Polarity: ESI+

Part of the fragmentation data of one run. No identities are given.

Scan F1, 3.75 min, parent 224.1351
90.9030 8
91.0534 83
92.0582 18
93.0737 18
105.0429 10
121.0670 21
129.9964 7
151.0254 8
165.0547 100
172.9872 10

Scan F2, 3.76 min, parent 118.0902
98.9842 10
109.1314 2
112.0354 7
118.0871 100

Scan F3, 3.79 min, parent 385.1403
88.0214 23
134.0262 89
135.0272 7
136.0241 10
136.0618 100
137.0286 6
137.0537 6
137.0690 6
232.0660 15
250.0748 13

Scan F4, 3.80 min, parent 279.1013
148.9869 17
149.0244 100
153.9561 63
176.9839 98
177.9836 21
178.9971 33
194.9932 26
203.0000 40
219.0594 18
236.0310 25

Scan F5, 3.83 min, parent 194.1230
88.0225 19
92.0237 10
107.0513 9
109.0531 4
119.0344 14
135.0450 23
136.0617 100
137.0466 7
137.0638 6
194.1205 7

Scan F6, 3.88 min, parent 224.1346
77.0368 16
79.0551 8
91.0537 38
93.0693 52
103.0544 13
105.0445 7
119.0483 14
121.0656 41
165.0546 100
224.1308 30

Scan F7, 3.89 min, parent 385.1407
88.0215 20
134.0271 71
136.0622 100
137.0619 7
208.8792 5
250.0560 6
250.0698 20
252.0809 7
257.0542 5
385.1439 7

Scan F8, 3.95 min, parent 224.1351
79.0580 11
91.0528 56
92.0611 11
93.0695 57
121.0644 29
121.0748 11
165.0546 100
165.0758 11
166.0637 13
224.1317 39

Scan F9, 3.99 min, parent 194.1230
84.9610 17
93.0331 16
107.0495 77
122.0934 17
125.0037 29
134.9881 15
135.0476 100
136.0627 20
138.0645 15
139.0321 15

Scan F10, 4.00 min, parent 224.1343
84.0421 8
91.0544 57
93.0719 47
94.0725 8
103.0557 21
104.0568 8
121.0631 25
123.0560 8
151.1044 9
165.0548 100

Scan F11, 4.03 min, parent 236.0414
125.0012 34
132.9956 32
134.9863 22
135.9689 34
136.9740 32
153.9618 41
176.9843 100
176.9967 24
177.0081 27
193.0290 66

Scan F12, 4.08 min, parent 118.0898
86.7111 2
89.9480 4
100.5515 17
118.0873 100

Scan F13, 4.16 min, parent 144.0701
98.0587 100
98.0700 14
98.0801 7
99.0641 13

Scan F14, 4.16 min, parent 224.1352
91.0551 33
91.0671 13
93.0695 78
103.0549 26
119.0489 17
119.0563 12
121.0640 75
165.0540 100
165.0716 14
166.0591 14

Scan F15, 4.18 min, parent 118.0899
75.5705 3
76.5946 3
113.9621 12
118.0868 100

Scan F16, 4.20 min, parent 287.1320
98.0574 55
144.0658 100
144.0835 16
145.0690 17
185.0423 20
187.9988 12
205.0022 14
242.0542 21
243.0677 12
264.9331 11

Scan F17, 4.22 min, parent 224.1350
91.0536 57
92.0625 9
93.0697 55
94.0710 9
102.0478 7
103.0518 8
119.0487 10
121.0649 29
165.0558 100
166.0572 16

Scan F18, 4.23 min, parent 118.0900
70.9511 2
95.0132 11
113.9621 9
118.0872 100

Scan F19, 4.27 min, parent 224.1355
91.0541 87
93.0703 100
95.0505 11
119.0481 19
121.0655 10
122.0444 10
165.0532 77
165.0728 16
166.0582 18
209.1264 22

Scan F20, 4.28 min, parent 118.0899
97.0881 10
102.0537 9
118.0867 91
118.0900 100

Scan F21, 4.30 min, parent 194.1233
95.0818 12
106.0416 11
107.0495 35
113.0813 14
135.0446 100
138.0649 21
138.0766 15
150.0889 36
192.0964 20
194.1195 48

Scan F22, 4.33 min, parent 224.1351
79.0529 17
91.0541 99
91.0694 16
93.0708 86
94.0723 16
103.0525 21
121.0658 35
122.0656 13
165.0545 100
209.1325 31

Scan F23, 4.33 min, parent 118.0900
72.9337 7
111.9803 8
116.1129 4
118.0861 100

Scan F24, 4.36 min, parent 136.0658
91.0753 12
92.0303 14
94.0383 19
103.0163 16
106.0558 16
109.0499 14
110.0368 12
117.0567 16
119.0327 100
125.0132 16

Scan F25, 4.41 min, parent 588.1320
207.9930 22
225.9992 35
249.9982 34
267.0078 18
275.0186 18
280.0062 19
340.0353 100
340.0620 20
363.0429 18
453.0553 27

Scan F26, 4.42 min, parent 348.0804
98.9827 25
100.0364 28
136.0627 100
173.0779 22
174.0439 24
228.0434 22
260.0917 24
266.9427 22
304.2188 23
336.1534 31

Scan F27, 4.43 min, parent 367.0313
152.0587 41
184.0740 25
191.9680 38
203.9724 26
207.9863 29
245.8570 28
250.0197 29
276.0760 34
283.0017 57
340.0351 100

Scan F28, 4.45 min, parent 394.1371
147.0505 36
174.0539 76
175.0415 100
175.0883 32
176.0528 35
202.0374 48
204.0621 30
241.0800 36
247.0825 39
248.0506 81

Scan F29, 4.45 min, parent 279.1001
149.0231 98
153.9570 74
176.9851 100
179.0023 93
195.0023 30
197.0057 27
204.0088 30
205.0143 27
219.0548 65
236.0374 30

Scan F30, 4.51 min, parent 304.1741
113.0597 16
116.0469 8
125.0201 7
149.0152 14
171.0932 14
201.1030 100
202.1083 31
260.1751 33
261.1808 21
262.1523 8

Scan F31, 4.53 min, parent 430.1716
92.0469 28
98.0609 50
136.0589 85
203.0782 55
344.1205 95
345.1317 46
374.1286 55
374.1429 33
392.1487 100
410.1649 48

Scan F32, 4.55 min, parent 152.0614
92.9091 13
106.9895 38
128.0417 66
129.0469 26
132.0729 34
134.0435 35
135.0307 100
136.0287 68
136.0369 66

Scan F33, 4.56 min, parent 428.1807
136.0621 81
175.0853 38
203.0796 76
208.0614 51
247.0680 49
344.1251 100
374.1343 47
392.1367 55
392.1547 61
410.1532 95

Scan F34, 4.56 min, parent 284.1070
110.0345 6
128.0451 3
135.0309 10
152.0567 100
153.0406 26
153.0575 12

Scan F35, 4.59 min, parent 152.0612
82.0390 9
96.0861 9
107.0370 12
109.0451 9
110.0353 99
111.0427 9
124.9755 9
128.0426 34
128.0628 10
135.0292 100

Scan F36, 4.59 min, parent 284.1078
110.0340 5
128.0452 3
135.0296 9
152.0564 100
153.0404 23
153.0600 11

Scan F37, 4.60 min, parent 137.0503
93.0124 8
110.0079 4
110.0369 32
112.0510 13
113.9653 10
114.0422 11
119.0369 31
120.0485 11
125.9632 9
137.0466 100

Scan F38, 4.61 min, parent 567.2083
152.0562 100
152.0742 13
152.0848 6
153.0507 7
153.0612 13
284.1002 46
284.1503 4
285.1058 4
286.1082 4
484.2032 3

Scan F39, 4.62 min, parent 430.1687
92.0497 50
136.0627 89
201.0717 28
344.1249 90
345.1305 47
392.1475 100
393.0751 29
410.1565 72
411.1452 38
411.1555 33

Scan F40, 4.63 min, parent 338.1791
84.0439 35
145.0764 44
145.0855 38
146.0586 39
197.1300 32
205.0890 30
223.1089 100
226.1246 37
250.1158 39
293.1447 34

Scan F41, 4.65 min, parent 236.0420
87.0450 18
125.0018 100
132.9928 19
134.9952 19
153.0005 28
176.9858 41
177.0562 36
179.0712 45
193.0297 45
193.9850 20

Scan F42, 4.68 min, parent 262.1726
84.0442 14
85.0271 100
113.9621 12
145.0513 31
153.9559 23
159.9655 35
162.9714 14
176.9857 27
177.9838 12
179.0156 15

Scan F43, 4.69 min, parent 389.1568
127.0341 45
135.0628 49
149.0219 81
173.0799 51
185.0711 61
244.0887 44
256.1101 47
260.1071 100
326.0808 57
371.1378 65

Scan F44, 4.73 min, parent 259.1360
85.0295 24
89.9440 25
130.0499 55
142.0682 26
148.0620 31
159.9693 100
176.9849 75
182.0802 25
190.9982 19
196.0956 51

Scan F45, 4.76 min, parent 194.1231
77.0393 5
95.0475 3
107.0495 48
108.0533 9
133.0649 4
135.0434 100
136.0475 9

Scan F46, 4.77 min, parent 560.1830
156.0116 100
182.0249 26
210.0267 20
222.0213 19
269.0638 17
302.0812 34
431.1187 72
431.1354 33
431.1408 34
432.1304 17

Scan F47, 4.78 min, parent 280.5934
84.0441 100
128.0146 35
130.0491 36
149.0238 68
153.9567 26
156.0110 88
164.0173 26
179.0000 37
219.0582 37
279.0922 76

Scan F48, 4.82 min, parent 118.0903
96.0096 56
98.8731 11
102.0444 51
103.0540 92
105.0382 100
106.9429 74
107.9496 56

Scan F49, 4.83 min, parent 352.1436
201.0515 9
231.0574 50
232.1045 11
249.0693 35
250.1180 26
275.1093 11
290.1323 42
291.1382 15
308.1427 100
309.1455 13

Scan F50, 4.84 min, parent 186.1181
84.0421 27
91.0533 24
91.9392 29
123.0832 26
124.0787 31
130.9897 25
140.1062 100
140.1209 24
142.0884 29
164.0692 24

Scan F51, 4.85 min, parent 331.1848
120.0807 95
121.0857 20
158.0930 21
159.1030 23
166.0866 100
185.1064 35
186.1159 80
186.1292 20
187.1257 20
202.1319 22

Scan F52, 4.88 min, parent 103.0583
73.9517 9
77.0403 22
93.0715 5
95.0475 7
95.0744 8
103.0545 100

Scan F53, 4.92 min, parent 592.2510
121.0764 27
166.0851 4
187.0896 6
232.1094 26
233.0929 4
250.1183 100
251.1205 16

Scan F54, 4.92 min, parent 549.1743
176.0170 21
238.0150 27
340.0859 66
367.0706 21
372.0802 21
383.0942 21
385.0874 100
386.0929 45
387.0766 25
387.0913 26

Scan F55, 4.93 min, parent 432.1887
103.0558 8
120.0817 79
120.0990 11
136.0598 9
166.0857 100
166.1058 9
167.0883 16
249.0912 12
250.0958 17
385.0936 13

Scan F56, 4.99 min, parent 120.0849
78.0416 12
91.0549 51
93.0677 23
97.0458 15
102.0491 10
103.0552 80
105.0445 13
116.9739 12
118.0874 100
120.0821 21

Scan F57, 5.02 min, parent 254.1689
104.1052 8
125.0677 10
167.1136 7
168.1204 5
193.0843 18
194.1051 7
194.1279 12
195.1142 100
195.1469 8
196.1170 28

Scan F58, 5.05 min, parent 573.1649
97.0303 31
136.0624 51
270.8562 14
298.0558 14
309.0316 15
385.9749 22
426.0947 19
462.0884 73
462.1093 100
573.1616 18

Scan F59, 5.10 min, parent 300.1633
116.9656 17
154.0851 61
155.0952 16
171.1114 100
197.9765 20
202.0639 20
237.1228 40
238.0990 17
281.1131 26
283.1308 57

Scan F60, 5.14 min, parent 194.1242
89.0378 8
95.0467 9
105.0706 22
107.0493 41
116.9607 6
133.0636 13
134.0663 8
135.0440 100
136.0524 9
192.1412 8

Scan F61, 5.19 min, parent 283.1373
84.0443 13
91.0525 22
119.0468 10
130.0503 9
136.0620 13
137.0599 100
154.0871 19
220.0944 11
237.1234 8
266.1022 37

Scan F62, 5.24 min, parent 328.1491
105.0702 13
120.0793 25
132.0813 16
166.0856 33
178.0861 17
264.1207 35
292.1186 64
293.1195 10
310.1289 100
311.1273 18

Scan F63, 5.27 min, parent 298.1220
109.0490 14
116.0766 8
122.0697 9
135.0279 18
149.0489 23
153.0401 9
160.0693 12
166.0712 100
168.0241 8
296.1271 9

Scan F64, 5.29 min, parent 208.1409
79.0564 22
97.0081 22
105.0351 20
136.0591 22
136.0895 22
147.0319 24
149.0629 100
151.0574 23
165.0347 56
204.9443 22

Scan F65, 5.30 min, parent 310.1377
105.0691 41
116.0482 35
130.0495 45
132.0694 30
162.0563 100
163.0564 32
163.0652 50
245.0897 36
264.1211 42
292.1173 44

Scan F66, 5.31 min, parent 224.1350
91.0544 40
93.0694 49
100.0755 15
119.0393 16
119.0474 20
121.0666 52
132.0816 16
149.0304 16
165.0536 100
166.0600 22

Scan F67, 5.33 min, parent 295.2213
152.0594 100
153.0432 33
175.0923 19
182.1316 47
207.1135 53
235.1462 15
236.1660 16
236.1783 69
261.8624 18
278.1837 61

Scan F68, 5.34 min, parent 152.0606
95.0460 67
102.9511 75
107.0529 81
110.0352 56
114.1010 67
118.9658 100
125.0474 94
134.0985 39
135.0325 47
140.0430 36

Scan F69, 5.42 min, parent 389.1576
112.0419 53
144.1174 64
149.0252 55
167.0365 100
171.1179 56
177.0607 76
187.1069 65
203.0182 59
264.1016 64
310.0916 55

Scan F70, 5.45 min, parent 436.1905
111.0866 42
112.0891 43
144.1057 33
240.9800 35
271.1107 76
271.1229 39
290.1078 100
307.1369 78
417.1652 38
434.1831 59

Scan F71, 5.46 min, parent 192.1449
79.0552 16
89.0384 18
103.0653 11
105.0700 100
107.0504 17
133.0645 75
134.0661 10
134.0688 16
135.0440 27
135.0569 11

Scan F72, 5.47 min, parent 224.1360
79.0533 12
91.0557 62
93.0692 76
94.0715 20
121.0630 21
134.0985 19
145.0801 13
161.1058 29
163.0402 15
165.0519 100

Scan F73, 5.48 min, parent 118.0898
70.9304 2
86.0964 10
87.0036 12
93.0670 6
100.1252 3
103.0547 21
111.9819 11
113.0667 3
118.0876 100

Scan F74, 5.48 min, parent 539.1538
151.1238 68
241.0804 90
242.0636 88
333.0746 78
415.1219 100
451.1154 62
493.1092 64
493.1370 65
521.1159 74
521.1313 70

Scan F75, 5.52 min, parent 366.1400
149.0873 34
151.0837 24
152.0545 43
174.0532 74
182.0443 24
187.0868 100
202.0531 33
220.0619 69
289.0364 24
348.1216 31

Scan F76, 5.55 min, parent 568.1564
142.0318 17
177.0334 46
177.0561 15
231.0451 32
232.0438 16
421.0842 19
422.0888 19
550.1252 100
550.1295 95
551.1233 62

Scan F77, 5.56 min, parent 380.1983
134.0249 17
149.0734 14
232.1044 6
250.1211 100
250.1400 21
251.1259 12
261.1334 6
362.1617 20
362.1759 38
378.1713 8

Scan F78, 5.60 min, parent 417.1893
150.0618 49
185.0681 84
227.1158 80
288.1358 100
308.1161 58
313.1387 62
343.0819 51
358.1324 59
364.2244 49
380.0848 53

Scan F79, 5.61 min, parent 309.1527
77.0374 67
133.0687 100
136.0770 58
147.0783 75
157.0536 58
204.0665 60
211.0842 75
214.0772 60
220.1100 71
237.0585 67

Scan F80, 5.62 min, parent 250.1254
84.0438 41
91.0516 29
119.0852 27
121.0756 100
122.0744 20
175.0770 19
187.0804 29
187.0912 39
232.1073 45
233.0919 51

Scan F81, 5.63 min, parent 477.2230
226.8982 12
242.1007 15
247.0802 10
258.0747 77
289.1822 12
399.1743 19
412.1420 11
417.1731 100
417.1818 81
432.1283 13

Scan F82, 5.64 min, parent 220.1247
85.0646 16
90.0556 100
98.0225 38
103.0744 24
113.0590 23
116.0347 38
124.0758 61
142.0853 23
184.0974 93
202.1066 77

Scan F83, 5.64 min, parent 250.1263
104.0520 23
116.0585 10
121.0753 100
130.0519 9
186.1014 11
187.0886 20
193.0834 18
232.1172 34
233.0939 16
233.1188 9

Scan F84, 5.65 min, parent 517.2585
121.0762 39
187.0894 6
232.1084 26
233.0927 7
233.1107 4
250.1187 100
250.1596 4
251.1213 14

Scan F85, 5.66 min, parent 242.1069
112.0386 50
114.0552 50
129.0653 74
142.9810 100
153.0602 60
158.9701 94
196.0834 58
200.0626 50
214.1264 53
224.0903 71

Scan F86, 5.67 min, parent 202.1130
84.9613 70
104.0496 100
105.0806 43
113.9636 53
130.0959 45
131.9699 64
151.0122 47
157.0728 63
171.0505 64
177.9822 71

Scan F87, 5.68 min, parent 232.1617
85.0283 100
86.0306 8
144.1006 6
173.0814 28
174.0869 5

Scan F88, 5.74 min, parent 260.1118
84.0444 22
91.0527 21
104.0499 26
105.0334 20
121.0766 100
176.9843 23
186.1008 19
187.0902 17
232.1097 91
233.0968 22

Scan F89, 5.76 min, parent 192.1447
77.0376 6
89.0412 5
103.0548 14
105.0712 66
106.0739 10
107.0503 15
118.0406 6
133.0654 100
134.0681 12
135.0434 41

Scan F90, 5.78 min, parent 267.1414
84.0446 21
91.0541 11
93.0689 9
103.0546 16
121.0649 100
122.0668 9
130.0495 23
138.0917 22
221.1280 17
250.1083 33

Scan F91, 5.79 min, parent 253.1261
87.0420 15
125.0707 22
136.0620 8
162.0781 24
166.0883 6
167.0834 100
168.0844 12
188.0573 10
192.0546 13
193.0869 23

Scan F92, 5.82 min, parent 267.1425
84.0446 19
91.0538 9
93.0688 6
103.0536 13
121.0646 100
122.0680 8
130.0499 22
138.0902 19
221.1270 13
250.1067 27

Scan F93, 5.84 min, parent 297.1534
153.0640 18
191.0873 36
193.0951 22
194.0895 25
195.0746 100
219.0693 24
233.0931 18
237.0894 18
254.1106 62
254.1330 31

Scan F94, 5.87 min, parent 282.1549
109.0672 68
121.0670 32
121.0771 100
136.0609 26
136.0733 51
136.0778 64
149.0257 25
232.1095 30
280.0941 24
280.1063 28

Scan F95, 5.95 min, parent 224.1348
78.0422 12
91.0550 34
92.0780 12
93.0703 47
103.0547 23
119.0440 11
120.0569 13
121.0664 47
163.0762 28
165.0543 100

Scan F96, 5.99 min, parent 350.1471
103.0542 21
130.0651 47
158.0598 43
175.0864 24
186.0566 15
203.0814 44
204.0659 100
205.0724 44
221.0915 24
332.1260 19

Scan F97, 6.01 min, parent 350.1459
103.0544 24
130.0517 23
130.0659 55
158.0615 49
175.0867 28
186.0549 24
203.0807 59
204.0642 100
205.0726 37
332.1210 26

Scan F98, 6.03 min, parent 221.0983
91.0552 49
115.0553 39
117.0686 26
118.0842 15
145.0635 17
159.9696 19
163.0739 100
172.9993 16
175.0916 16
203.0780 21

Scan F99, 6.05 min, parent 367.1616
118.0663 53
144.0817 37
146.0590 48
156.0817 37
188.0671 66
229.0947 72
229.1129 41
332.1109 100
349.1398 67
350.1450 53

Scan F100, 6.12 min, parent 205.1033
91.0540 19
115.0541 34
117.0570 24
118.0649 31
130.0650 14
143.0724 21
144.0803 30
146.0603 100
159.0915 16
188.0704 44
